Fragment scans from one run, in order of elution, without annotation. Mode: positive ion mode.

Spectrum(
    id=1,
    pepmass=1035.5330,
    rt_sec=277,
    peakList=[(943.1503, 113), (942.8162, 125), (942.4814, 81), (922.4559, 138), (809.3732, 100), (787.4274, 72), (673.3308, 136), (642.3677, 73), (641.3643, 346), (640.3607, 999), (543.3097, 135), (526.2657, 157), (509.2676, 115), (492.2596, 79), (491.2565, 290), (463.2637, 75), (411.2031, 67), (410.2001, 302), (395.2254, 165), (394.2032, 67), (393.1923, 123), (392.1895, 534), (382.2055, 81), (367.2278, 69), (323.1686, 365), (313.1478, 81), (296.1572, 98), (295.1741, 78), (295.1365, 120), (278.1469, 65), (231.1679, 84), (226.1159, 82), (212.1378, 91), (187.1055, 78), (159.1108, 107), (120.0797, 177)]
)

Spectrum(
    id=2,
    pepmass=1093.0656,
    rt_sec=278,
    peakList=[(1014.5279, 59), (1014.1886, 66), (787.4265, 84), (673.3330, 91), (642.3669, 77), (641.3632, 358), (640.3621, 999), (543.3070, 149), (542.2601, 81), (526.2675, 86), (509.2660, 127), (492.2599, 75), (491.2582, 290), (481.2728, 85), (411.2050, 67), (410.1991, 253), (395.2251, 109), (393.1919, 94), (392.1902, 446), (382.2060, 61), (377.2142, 62), (367.2314, 62), (324.1714, 62), (323.1689, 375), (313.1468, 66), (296.1566, 86), (295.1751, 92), (295.1382, 79), (231.1683, 72), (226.1179, 83), (215.1371, 141), (212.1375, 108), (187.1419, 298), (187.1057, 97), (159.1116, 76), (120.0798, 171)]
)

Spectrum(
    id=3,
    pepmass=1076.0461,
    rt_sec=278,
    peakList=[(787.4291, 73), (673.3315, 143), (642.3666, 80), (641.3623, 293), (640.3597, 999), (583.3192, 72), (543.3090, 149), (526.2652, 155), (509.2671, 120), (492.2587, 62), (491.2565, 289), (481.2724, 70), (473.2694, 186), (463.2585, 57), (411.2028, 62), (410.2003, 303), (395.2259, 159), (394.2032, 59), (393.1880, 87), (392.1902, 405), (382.2054, 93), (377.2144, 73), (367.2301, 81), (323.1685, 337), (313.1493, 84), (296.1554, 87), (295.1747, 75), (295.1384, 95), (278.1491, 69), (231.1678, 93), (226.1167, 108), (212.1377, 85), (195.1107, 65), (187.1055, 108), (159.1122, 88), (120.0797, 180)]
)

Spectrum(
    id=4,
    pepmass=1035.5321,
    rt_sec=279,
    peakList=[(943.1477, 87), (942.8159, 104), (942.4839, 65), (922.4548, 127), (809.3725, 102), (787.4271, 75), (673.3289, 142), (642.3676, 72), (641.3640, 301), (640.3603, 999), (543.3086, 130), (526.2640, 196), (509.2672, 124), (492.2602, 96), (491.2563, 292), (481.2743, 65), (411.2025, 80), (410.1997, 326), (395.2260, 171), (393.1919, 134), (392.1892, 538), (382.2059, 86), (377.2147, 68), (367.2304, 70), (323.1687, 380), (313.1486, 89), (296.1579, 105), (295.1720, 74), (295.1379, 115), (278.1471, 79), (231.1674, 72), (226.1166, 103), (212.1373, 101), (187.1056, 96), (159.1110, 104), (120.0792, 174)]
)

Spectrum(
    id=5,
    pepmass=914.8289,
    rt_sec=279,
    peakList=[(908.4807, 178), (834.4648, 132), (809.4098, 185), (654.3586, 310), (653.3557, 774), (638.3453, 376), (636.3346, 142), (635.3458, 236), (620.3345, 127), (584.3229, 386), (583.3177, 999), (555.3257, 143), (545.7901, 159), (540.2719, 171), (537.2973, 176), (486.2671, 121), (476.2209, 237), (475.2174, 932), (472.2873, 178), (456.2638, 131), (455.2596, 373), (454.2419, 168), (453.2407, 580), (427.2664, 118), (425.2466, 190), (342.1787, 320), (340.1587, 476), (326.1685, 529), (298.1734, 124), (296.1933, 212), (249.1243, 280), (227.1004, 806), (226.1159, 234), (199.1055, 239), (197.1266, 173), (150.0563, 147)]
)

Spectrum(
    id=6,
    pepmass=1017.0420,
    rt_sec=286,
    peakList=[(988.5154, 178), (988.0193, 160), (809.4164, 169), (639.3440, 126), (638.3458, 306), (620.3314, 153), (584.3225, 329), (583.3192, 839), (537.2963, 143), (476.2210, 231), (475.2188, 863), (472.2876, 122), (463.2527, 131), (456.2682, 157), (455.2599, 329), (409.2395, 147), (391.2814, 187), (374.2741, 226), (373.2718, 999), (356.2626, 145), (355.2591, 878), (342.1790, 312), (341.1778, 188), (340.1597, 145), (326.1693, 433), (308.1923, 151), (300.1892, 522), (296.1938, 230), (249.1232, 167), (227.0997, 556), (201.1220, 423), (199.1064, 222), (197.1275, 189), (173.1254, 165), (169.1326, 125), (120.0796, 133)]
)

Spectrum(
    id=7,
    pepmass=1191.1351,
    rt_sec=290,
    peakList=[(1189.6095, 156), (1189.2772, 133), (1188.9418, 89), (1145.9335, 70), (1145.5977, 74), (1052.2925, 61), (1052.0383, 91), (1051.7920, 93), (1051.5366, 65), (1014.5248, 56), (1014.1910, 62), (1013.8585, 56), (787.4282, 89), (673.3315, 82), (642.3672, 76), (641.3625, 328), (640.3608, 999), (543.3070, 104), (526.2650, 73), (509.2664, 97), (492.2605, 85), (491.2567, 273), (410.2002, 237), (399.2239, 155), (395.2246, 82), (393.1916, 79), (392.1894, 357), (323.1689, 253), (274.1407, 58), (231.1675, 70), (226.1155, 57), (215.1371, 68), (212.1364, 56), (187.1423, 138), (187.1062, 65), (120.0796, 91)]
)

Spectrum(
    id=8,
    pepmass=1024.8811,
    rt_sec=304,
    peakList=[(911.3892, 484), (779.3633, 419), (764.3227, 780), (734.3107, 350), (731.9499, 391), (731.4490, 765), (730.9479, 914), (693.2841, 394), (670.3853, 494), (615.8654, 429), (569.2811, 416), (557.3009, 438), (513.2418, 316), (512.7416, 468), (497.7341, 332), (441.3040, 971), (421.1671, 897), (410.2377, 644), (405.2109, 340), (355.0931, 777), (345.1083, 524), (339.1997, 699), (337.0823, 322), (327.0970, 361), (324.2257, 317), (310.2097, 557), (292.1267, 914), (258.1058, 813), (231.1682, 999), (211.1423, 519), (197.1268, 811), (183.1474, 404), (169.1314, 744), (136.0742, 842), (120.0792, 435), (86.0960, 410)]
)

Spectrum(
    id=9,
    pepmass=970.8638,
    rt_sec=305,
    peakList=[(921.5225, 259), (917.4546, 204), (916.4507, 396), (804.3732, 184), (803.3701, 392), (783.4705, 377), (731.4492, 336), (730.9470, 430), (672.4057, 201), (670.3862, 431), (657.3034, 202), (656.3008, 557), (616.3692, 223), (615.8661, 310), (602.3196, 202), (585.2658, 289), (557.3038, 383), (457.2078, 266), (441.3035, 584), (421.1689, 354), (410.2367, 498), (344.1245, 474), (339.1997, 946), (324.2256, 215), (310.2098, 205), (292.1268, 377), (258.1061, 312), (247.0726, 341), (231.1682, 999), (219.0777, 483), (211.1425, 580), (197.1271, 371), (183.1473, 528), (169.1315, 452), (136.0739, 491), (86.0961, 321)]
)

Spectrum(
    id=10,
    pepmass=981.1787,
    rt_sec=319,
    peakList=[(945.4943, 73), (807.4089, 142), (806.4022, 242), (737.3703, 70), (736.3736, 192), (735.3687, 333), (638.3151, 103), (570.2935, 97), (542.2566, 115), (492.2497, 230), (491.2468, 977), (473.2362, 77), (472.2232, 110), (471.2197, 184), (437.2304, 111), (436.2260, 410), (408.2316, 150), (395.6920, 64), (327.1732, 190), (326.1668, 569), (323.1412, 125), (299.1718, 69), (298.1734, 96), (266.1222, 277), (265.1516, 311), (249.0961, 131), (245.1272, 115), (228.1016, 120), (227.1005, 999), (217.1326, 143), (199.1062, 270), (187.1434, 66), (166.0844, 81), (155.0936, 64), (120.0798, 106), (110.0703, 168)]
)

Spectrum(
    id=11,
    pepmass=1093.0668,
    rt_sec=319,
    peakList=[(673.3315, 127), (656.3602, 113), (655.3632, 213), (654.3767, 287), (641.3635, 367), (640.3604, 999), (543.3074, 117), (526.2631, 124), (509.2686, 222), (492.2619, 136), (491.2571, 486), (481.2757, 92), (463.2621, 126), (411.2011, 126), (410.2006, 551), (395.2247, 126), (394.2032, 118), (393.1941, 167), (392.1897, 731), (382.2027, 164), (324.1725, 93), (323.1677, 607), (313.1478, 101), (295.1375, 149), (278.1487, 92), (231.1699, 102), (226.1180, 125), (215.1367, 182), (212.1376, 220), (211.1423, 100), (195.1110, 121), (187.1423, 475), (187.1055, 115), (159.1115, 167), (146.1157, 112), (120.0808, 230)]
)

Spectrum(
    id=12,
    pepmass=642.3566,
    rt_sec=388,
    peakList=[(606.3381, 49), (588.3250, 58), (570.3145, 33), (559.3156, 172), (558.3141, 378), (541.3055, 49), (540.3059, 105), (350.2411, 31), (349.2354, 184), (347.2167, 56), (340.2910, 278), (339.2875, 999), (335.2183, 32), (333.2052, 47), (331.1847, 62), (319.2197, 32), (317.0645, 31), (294.0733, 72), (220.0357, 84), (207.0040, 55), (206.0999, 88), (188.0912, 349), (170.0800, 51), (152.0693, 176), (140.0692, 76), (122.0591, 85)]
)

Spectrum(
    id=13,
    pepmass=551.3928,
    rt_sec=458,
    peakList=[(393.2292, 87), (375.2591, 164), (374.7580, 582), (374.2564, 999), (356.2146, 38), (355.2142, 117), (338.2071, 196), (337.2709, 69), (337.2034, 771), (320.1948, 31), (319.1924, 158), (263.2352, 102), (243.1421, 183), (206.1231, 313), (197.1183, 349), (167.0214, 110), (149.0112, 218), (131.0009, 151), (123.1160, 32), (95.0852, 54), (81.0701, 33)]
)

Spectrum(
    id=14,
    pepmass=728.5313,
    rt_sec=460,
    peakList=[(378.2685, 148), (377.2647, 999), (375.2596, 63), (374.7584, 221), (374.2565, 416), (337.2034, 50), (243.1422, 32), (206.1237, 40), (197.1187, 41)]
)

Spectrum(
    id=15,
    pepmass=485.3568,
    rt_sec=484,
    peakList=[(485.3580, 999), (483.3785, 19), (483.3376, 34), (322.2779, 37), (321.2743, 165), (187.0382, 14)]
)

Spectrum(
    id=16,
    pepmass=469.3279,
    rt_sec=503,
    peakList=[(469.3258, 232), (368.3507, 104), (311.2928, 100), (205.0467, 55), (188.0390, 152), (187.0351, 999)]
)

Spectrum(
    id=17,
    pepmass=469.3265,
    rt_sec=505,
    peakList=[(469.3240, 999), (467.3150, 75), (369.3575, 64), (368.3516, 182), (320.2602, 98), (319.2582, 628), (318.2506, 36), (311.2905, 94), (213.0881, 67), (190.0624, 40), (187.0343, 94), (173.0555, 79), (172.0502, 161), (151.0712, 30)]
)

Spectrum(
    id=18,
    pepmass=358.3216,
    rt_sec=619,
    peakList=[(343.2984, 154), (273.2208, 106), (220.1805, 124), (219.1735, 999), (217.1594, 52), (205.1580, 92), (203.1412, 130)]
)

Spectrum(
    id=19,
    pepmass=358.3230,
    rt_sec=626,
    peakList=[(344.3047, 39), (343.2993, 176), (301.2481, 44), (273.2190, 99), (220.1816, 154), (219.1733, 999), (217.1611, 63), (205.1555, 48), (203.1439, 158), (161.0953, 101), (147.0783, 39)]
)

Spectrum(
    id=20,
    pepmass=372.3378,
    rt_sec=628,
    peakList=[(234.1941, 148), (233.1899, 999), (232.1807, 47), (217.1577, 398)]
)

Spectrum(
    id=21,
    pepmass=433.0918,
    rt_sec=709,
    peakList=[(431.2588, 91), (367.1051, 74), (366.1088, 130), (365.1045, 999), (267.0432, 225), (226.9535, 59), (203.0505, 360), (185.0410, 197), (104.9919, 53), (90.9759, 57)]
)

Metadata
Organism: Mus musculus
MS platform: impact
Preparation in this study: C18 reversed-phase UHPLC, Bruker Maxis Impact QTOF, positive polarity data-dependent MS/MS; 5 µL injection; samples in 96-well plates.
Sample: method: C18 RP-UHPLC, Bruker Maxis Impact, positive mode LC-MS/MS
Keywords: GNPS, Metabolomics, mus musculus
